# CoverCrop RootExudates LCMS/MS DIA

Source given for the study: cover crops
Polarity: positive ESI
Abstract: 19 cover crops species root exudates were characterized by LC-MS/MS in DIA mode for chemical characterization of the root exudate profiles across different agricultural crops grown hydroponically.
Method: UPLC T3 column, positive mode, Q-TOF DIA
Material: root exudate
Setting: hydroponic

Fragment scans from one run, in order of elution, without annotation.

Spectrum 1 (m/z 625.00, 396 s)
BEGIN PEAKS
m/z = 112.112; intensity = 27
m/z = 149.024; intensity = 46
m/z = 207.066; intensity = 45
m/z = 265.108; intensity = 52
m/z = 270.222; intensity = 20
m/z = 272.238; intensity = 18
m/z = 282.223; intensity = 59
m/z = 373.220; intensity = 100
m/z = 374.224; intensity = 18
m/z = 416.316; intensity = 15
m/z = 461.143; intensity = 76
m/z = 462.147; intensity = 16
m/z = 609.383; intensity = 61
m/z = 610.387; intensity = 17
END PEAKS

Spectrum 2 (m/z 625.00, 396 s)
BEGIN PEAKS
m/z = 112.112; intensity = 30
m/z = 149.024; intensity = 44
m/z = 207.066; intensity = 44
m/z = 258.222; intensity = 16
m/z = 265.108; intensity = 48
m/z = 270.222; intensity = 20
m/z = 272.238; intensity = 22
m/z = 282.222; intensity = 47
m/z = 373.220; intensity = 100
m/z = 374.223; intensity = 18
m/z = 461.142; intensity = 72
m/z = 462.146; intensity = 15
m/z = 609.382; intensity = 55
m/z = 610.385; intensity = 17
END PEAKS

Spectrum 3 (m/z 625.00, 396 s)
BEGIN PEAKS
m/z = 112.113; intensity = 33
m/z = 149.024; intensity = 39
m/z = 207.066; intensity = 39
m/z = 258.222; intensity = 15
m/z = 265.108; intensity = 41
m/z = 270.222; intensity = 21
m/z = 272.238; intensity = 29
m/z = 282.223; intensity = 31
m/z = 373.220; intensity = 100
m/z = 374.225; intensity = 19
m/z = 461.143; intensity = 61
m/z = 541.170; intensity = 16
m/z = 609.383; intensity = 58
m/z = 610.385; intensity = 17
END PEAKS

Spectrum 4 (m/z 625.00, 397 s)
BEGIN PEAKS
m/z = 112.113; intensity = 42
m/z = 135.081; intensity = 18
m/z = 149.024; intensity = 42
m/z = 207.066; intensity = 40
m/z = 265.108; intensity = 38
m/z = 270.222; intensity = 24
m/z = 272.238; intensity = 33
m/z = 282.223; intensity = 18
m/z = 373.220; intensity = 100
m/z = 374.223; intensity = 19
m/z = 447.293; intensity = 17
m/z = 461.143; intensity = 50
m/z = 609.383; intensity = 55
m/z = 610.385; intensity = 16
END PEAKS

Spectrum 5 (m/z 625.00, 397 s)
BEGIN PEAKS
m/z = 112.113; intensity = 50
m/z = 135.081; intensity = 22
m/z = 149.024; intensity = 41
m/z = 207.066; intensity = 38
m/z = 265.108; intensity = 34
m/z = 266.191; intensity = 20
m/z = 270.222; intensity = 26
m/z = 272.238; intensity = 36
m/z = 373.220; intensity = 100
m/z = 374.224; intensity = 19
m/z = 417.245; intensity = 20
m/z = 447.292; intensity = 21
m/z = 461.142; intensity = 44
m/z = 609.382; intensity = 58
END PEAKS

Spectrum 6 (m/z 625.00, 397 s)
BEGIN PEAKS
m/z = 112.112; intensity = 51
m/z = 135.081; intensity = 22
m/z = 149.024; intensity = 42
m/z = 207.066; intensity = 39
m/z = 258.222; intensity = 20
m/z = 265.108; intensity = 33
m/z = 266.192; intensity = 28
m/z = 270.222; intensity = 30
m/z = 272.238; intensity = 42
m/z = 373.220; intensity = 100
m/z = 417.244; intensity = 25
m/z = 447.292; intensity = 30
m/z = 461.142; intensity = 44
m/z = 609.382; intensity = 63
END PEAKS

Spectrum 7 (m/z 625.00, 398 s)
BEGIN PEAKS
m/z = 112.112; intensity = 65
m/z = 135.081; intensity = 26
m/z = 149.024; intensity = 48
m/z = 207.066; intensity = 45
m/z = 265.108; intensity = 42
m/z = 266.192; intensity = 35
m/z = 270.222; intensity = 34
m/z = 272.238; intensity = 47
m/z = 373.220; intensity = 100
m/z = 389.255; intensity = 25
m/z = 417.245; intensity = 38
m/z = 447.293; intensity = 49
m/z = 461.142; intensity = 52
m/z = 609.382; intensity = 74
END PEAKS

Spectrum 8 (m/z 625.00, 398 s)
BEGIN PEAKS
m/z = 112.112; intensity = 78
m/z = 149.024; intensity = 61
m/z = 159.081; intensity = 42
m/z = 207.066; intensity = 55
m/z = 265.109; intensity = 60
m/z = 266.192; intensity = 43
m/z = 270.222; intensity = 46
m/z = 272.237; intensity = 55
m/z = 373.220; intensity = 100
m/z = 389.256; intensity = 44
m/z = 417.246; intensity = 57
m/z = 447.293; intensity = 75
m/z = 461.142; intensity = 71
m/z = 609.382; intensity = 83
END PEAKS

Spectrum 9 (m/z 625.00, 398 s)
BEGIN PEAKS
m/z = 112.112; intensity = 86
m/z = 149.024; intensity = 71
m/z = 159.081; intensity = 68
m/z = 207.066; intensity = 67
m/z = 265.107; intensity = 71
m/z = 266.193; intensity = 49
m/z = 270.221; intensity = 51
m/z = 272.237; intensity = 65
m/z = 373.219; intensity = 88
m/z = 389.256; intensity = 56
m/z = 417.245; intensity = 83
m/z = 447.292; intensity = 98
m/z = 461.142; intensity = 100
m/z = 609.381; intensity = 90
END PEAKS

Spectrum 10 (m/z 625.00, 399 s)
BEGIN PEAKS
m/z = 112.112; intensity = 76
m/z = 149.024; intensity = 66
m/z = 159.081; intensity = 66
m/z = 207.065; intensity = 64
m/z = 265.108; intensity = 67
m/z = 268.206; intensity = 44
m/z = 270.221; intensity = 47
m/z = 272.238; intensity = 61
m/z = 373.218; intensity = 56
m/z = 389.256; intensity = 51
m/z = 417.245; intensity = 86
m/z = 447.292; intensity = 100
m/z = 461.142; intensity = 90
m/z = 609.381; intensity = 82
END PEAKS

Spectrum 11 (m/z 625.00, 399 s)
BEGIN PEAKS
m/z = 112.113; intensity = 64
m/z = 149.024; intensity = 49
m/z = 159.081; intensity = 41
m/z = 207.066; intensity = 49
m/z = 265.108; intensity = 53
m/z = 268.206; intensity = 36
m/z = 270.223; intensity = 40
m/z = 272.238; intensity = 55
m/z = 303.168; intensity = 87
m/z = 373.219; intensity = 35
m/z = 417.246; intensity = 84
m/z = 447.293; intensity = 100
m/z = 461.142; intensity = 72
m/z = 609.382; intensity = 62
END PEAKS

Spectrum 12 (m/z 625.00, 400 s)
BEGIN PEAKS
m/z = 112.112; intensity = 44
m/z = 149.024; intensity = 27
m/z = 207.067; intensity = 28
m/z = 265.108; intensity = 31
m/z = 268.206; intensity = 26
m/z = 270.222; intensity = 26
m/z = 272.238; intensity = 45
m/z = 284.237; intensity = 23
m/z = 303.168; intensity = 100
m/z = 417.246; intensity = 62
m/z = 447.293; intensity = 84
m/z = 461.142; intensity = 41
m/z = 461.268; intensity = 21
m/z = 609.381; intensity = 36
END PEAKS

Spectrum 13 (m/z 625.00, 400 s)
BEGIN PEAKS
m/z = 112.113; intensity = 35
m/z = 149.024; intensity = 17
m/z = 265.108; intensity = 18
m/z = 268.206; intensity = 19
m/z = 270.222; intensity = 20
m/z = 272.238; intensity = 40
m/z = 284.238; intensity = 18
m/z = 303.168; intensity = 100
m/z = 304.172; intensity = 17
m/z = 417.246; intensity = 47
m/z = 447.293; intensity = 81
m/z = 448.296; intensity = 18
m/z = 461.143; intensity = 23
m/z = 609.381; intensity = 23
END PEAKS

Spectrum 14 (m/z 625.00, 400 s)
BEGIN PEAKS
m/z = 112.112; intensity = 30
m/z = 135.081; intensity = 20
m/z = 254.191; intensity = 20
m/z = 268.207; intensity = 17
m/z = 270.222; intensity = 19
m/z = 272.238; intensity = 47
m/z = 284.238; intensity = 17
m/z = 303.167; intensity = 100
m/z = 375.301; intensity = 18
m/z = 399.301; intensity = 25
m/z = 417.246; intensity = 47
m/z = 447.293; intensity = 96
m/z = 448.296; intensity = 22
m/z = 609.381; intensity = 21
END PEAKS

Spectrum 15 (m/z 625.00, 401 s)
BEGIN PEAKS
m/z = 112.113; intensity = 27
m/z = 135.081; intensity = 19
m/z = 254.191; intensity = 16
m/z = 270.223; intensity = 17
m/z = 272.238; intensity = 44
m/z = 284.237; intensity = 15
m/z = 303.167; intensity = 68
m/z = 375.301; intensity = 28
m/z = 399.300; intensity = 28
m/z = 417.245; intensity = 39
m/z = 447.293; intensity = 100
m/z = 448.296; intensity = 23
m/z = 461.271; intensity = 13
m/z = 609.382; intensity = 16
END PEAKS

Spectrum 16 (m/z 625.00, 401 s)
BEGIN PEAKS
m/z = 112.113; intensity = 22
m/z = 135.081; intensity = 14
m/z = 254.191; intensity = 11
m/z = 270.222; intensity = 13
m/z = 272.238; intensity = 37
m/z = 282.222; intensity = 14
m/z = 284.237; intensity = 12
m/z = 303.165; intensity = 40
m/z = 375.301; intensity = 31
m/z = 399.301; intensity = 26
m/z = 417.246; intensity = 32
m/z = 447.293; intensity = 100
m/z = 448.296; intensity = 22
m/z = 461.271; intensity = 14
END PEAKS

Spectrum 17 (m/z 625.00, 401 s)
BEGIN PEAKS
m/z = 112.112; intensity = 21
m/z = 135.081; intensity = 12
m/z = 254.191; intensity = 9
m/z = 270.223; intensity = 11
m/z = 272.238; intensity = 30
m/z = 282.222; intensity = 19
m/z = 284.238; intensity = 12
m/z = 303.164; intensity = 21
m/z = 375.302; intensity = 27
m/z = 399.301; intensity = 18
m/z = 417.246; intensity = 25
m/z = 447.293; intensity = 100
m/z = 448.297; intensity = 22
m/z = 461.271; intensity = 14
END PEAKS

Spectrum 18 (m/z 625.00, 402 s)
BEGIN PEAKS
m/z = 112.113; intensity = 19
m/z = 135.081; intensity = 7
m/z = 270.222; intensity = 9
m/z = 272.238; intensity = 22
m/z = 282.222; intensity = 17
m/z = 284.237; intensity = 10
m/z = 303.161; intensity = 13
m/z = 320.185; intensity = 7
m/z = 375.301; intensity = 18
m/z = 399.300; intensity = 10
m/z = 417.246; intensity = 20
m/z = 447.293; intensity = 100
m/z = 448.297; intensity = 22
m/z = 461.272; intensity = 14
END PEAKS

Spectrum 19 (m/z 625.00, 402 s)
BEGIN PEAKS
m/z = 112.112; intensity = 16
m/z = 135.081; intensity = 6
m/z = 254.192; intensity = 6
m/z = 270.222; intensity = 8
m/z = 272.238; intensity = 17
m/z = 282.223; intensity = 13
m/z = 284.238; intensity = 9
m/z = 303.159; intensity = 7
m/z = 375.301; intensity = 8
m/z = 417.245; intensity = 16
m/z = 447.293; intensity = 100
m/z = 448.297; intensity = 22
m/z = 451.232; intensity = 12
m/z = 461.272; intensity = 14
END PEAKS

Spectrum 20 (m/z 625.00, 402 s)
BEGIN PEAKS
m/z = 112.112; intensity = 16
m/z = 187.076; intensity = 6
m/z = 207.067; intensity = 5
m/z = 254.193; intensity = 6
m/z = 270.222; intensity = 6
m/z = 272.238; intensity = 15
m/z = 282.222; intensity = 8
m/z = 284.238; intensity = 9
m/z = 303.158; intensity = 6
m/z = 417.245; intensity = 13
m/z = 447.293; intensity = 100
m/z = 448.297; intensity = 22
m/z = 451.231; intensity = 17
m/z = 461.272; intensity = 14
END PEAKS

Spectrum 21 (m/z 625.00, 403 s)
BEGIN PEAKS
m/z = 112.112; intensity = 14
m/z = 187.076; intensity = 7
m/z = 246.147; intensity = 5
m/z = 254.194; intensity = 5
m/z = 270.222; intensity = 6
m/z = 272.237; intensity = 13
m/z = 284.238; intensity = 8
m/z = 303.158; intensity = 5
m/z = 407.112; intensity = 7
m/z = 417.245; intensity = 11
m/z = 447.293; intensity = 100
m/z = 448.296; intensity = 22
m/z = 451.231; intensity = 19
m/z = 461.271; intensity = 13
END PEAKS

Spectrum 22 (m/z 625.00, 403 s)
BEGIN PEAKS
m/z = 112.113; intensity = 13
m/z = 187.076; intensity = 5
m/z = 246.147; intensity = 5
m/z = 268.206; intensity = 4
m/z = 270.222; intensity = 5
m/z = 272.238; intensity = 12
m/z = 284.237; intensity = 8
m/z = 303.158; intensity = 5
m/z = 407.112; intensity = 11
m/z = 417.245; intensity = 9
m/z = 447.293; intensity = 100
m/z = 448.297; intensity = 21
m/z = 451.232; intensity = 17
m/z = 461.272; intensity = 12
END PEAKS

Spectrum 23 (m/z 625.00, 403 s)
BEGIN PEAKS
m/z = 112.113; intensity = 11
m/z = 207.066; intensity = 4
m/z = 246.147; intensity = 4
m/z = 268.206; intensity = 5
m/z = 270.222; intensity = 5
m/z = 272.238; intensity = 11
m/z = 284.237; intensity = 7
m/z = 303.158; intensity = 6
m/z = 407.112; intensity = 11
m/z = 417.245; intensity = 8
m/z = 447.293; intensity = 100
m/z = 448.297; intensity = 22
m/z = 451.232; intensity = 10
m/z = 461.272; intensity = 12
END PEAKS

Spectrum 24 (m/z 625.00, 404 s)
BEGIN PEAKS
m/z = 112.113; intensity = 10
m/z = 207.066; intensity = 4
m/z = 268.206; intensity = 6
m/z = 270.222; intensity = 5
m/z = 272.238; intensity = 11
m/z = 284.238; intensity = 7
m/z = 303.158; intensity = 6
m/z = 407.112; intensity = 10
m/z = 417.245; intensity = 7
m/z = 447.293; intensity = 100
m/z = 448.297; intensity = 22
m/z = 451.233; intensity = 6
m/z = 461.272; intensity = 13
m/z = 491.318; intensity = 4
END PEAKS

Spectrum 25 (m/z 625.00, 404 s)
BEGIN PEAKS
m/z = 112.112; intensity = 11
m/z = 266.191; intensity = 4
m/z = 268.206; intensity = 7
m/z = 270.222; intensity = 4
m/z = 272.238; intensity = 10
m/z = 284.238; intensity = 7
m/z = 303.157; intensity = 6
m/z = 407.112; intensity = 8
m/z = 417.245; intensity = 7
m/z = 447.293; intensity = 100
m/z = 448.297; intensity = 22
m/z = 461.272; intensity = 14
m/z = 463.269; intensity = 4
m/z = 491.318; intensity = 5
END PEAKS

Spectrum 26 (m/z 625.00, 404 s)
BEGIN PEAKS
m/z = 112.113; intensity = 11
m/z = 268.206; intensity = 7
m/z = 272.238; intensity = 11
m/z = 284.238; intensity = 8
m/z = 287.173; intensity = 9
m/z = 303.158; intensity = 6
m/z = 331.236; intensity = 5
m/z = 368.241; intensity = 5
m/z = 407.112; intensity = 5
m/z = 417.245; intensity = 8
m/z = 447.293; intensity = 100
m/z = 448.296; intensity = 22
m/z = 461.272; intensity = 14
m/z = 491.319; intensity = 7
END PEAKS

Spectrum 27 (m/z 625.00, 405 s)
BEGIN PEAKS
m/z = 112.113; intensity = 10
m/z = 210.149; intensity = 5
m/z = 268.207; intensity = 7
m/z = 272.238; intensity = 11
m/z = 284.237; intensity = 7
m/z = 287.174; intensity = 24
m/z = 303.158; intensity = 5
m/z = 331.236; intensity = 8
m/z = 368.240; intensity = 6
m/z = 417.245; intensity = 7
m/z = 447.293; intensity = 100
m/z = 448.297; intensity = 22
m/z = 461.271; intensity = 14
m/z = 491.319; intensity = 8
END PEAKS

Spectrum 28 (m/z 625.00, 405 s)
BEGIN PEAKS
m/z = 112.113; intensity = 10
m/z = 268.207; intensity = 6
m/z = 270.222; intensity = 5
m/z = 272.238; intensity = 12
m/z = 284.238; intensity = 8
m/z = 286.253; intensity = 5
m/z = 287.174; intensity = 47
m/z = 288.177; intensity = 8
m/z = 331.236; intensity = 9
m/z = 417.245; intensity = 7
m/z = 447.293; intensity = 100
m/z = 448.297; intensity = 23
m/z = 461.272; intensity = 15
m/z = 491.318; intensity = 10
END PEAKS

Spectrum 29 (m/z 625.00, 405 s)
BEGIN PEAKS
m/z = 101.035; intensity = 5
m/z = 112.112; intensity = 10
m/z = 268.206; intensity = 5
m/z = 272.238; intensity = 13
m/z = 284.238; intensity = 8
m/z = 286.254; intensity = 4
m/z = 287.173; intensity = 70
m/z = 288.177; intensity = 13
m/z = 331.236; intensity = 8
m/z = 417.245; intensity = 7
m/z = 447.293; intensity = 100
m/z = 448.297; intensity = 22
m/z = 461.271; intensity = 15
m/z = 491.318; intensity = 11
END PEAKS

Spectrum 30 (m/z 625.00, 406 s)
BEGIN PEAKS
m/z = 101.035; intensity = 6
m/z = 112.113; intensity = 10
m/z = 268.207; intensity = 5
m/z = 272.238; intensity = 14
m/z = 284.238; intensity = 9
m/z = 286.254; intensity = 5
m/z = 287.174; intensity = 84
m/z = 288.177; intensity = 14
m/z = 331.237; intensity = 5
m/z = 417.245; intensity = 6
m/z = 447.294; intensity = 100
m/z = 448.296; intensity = 22
m/z = 461.272; intensity = 16
m/z = 491.319; intensity = 14
END PEAKS
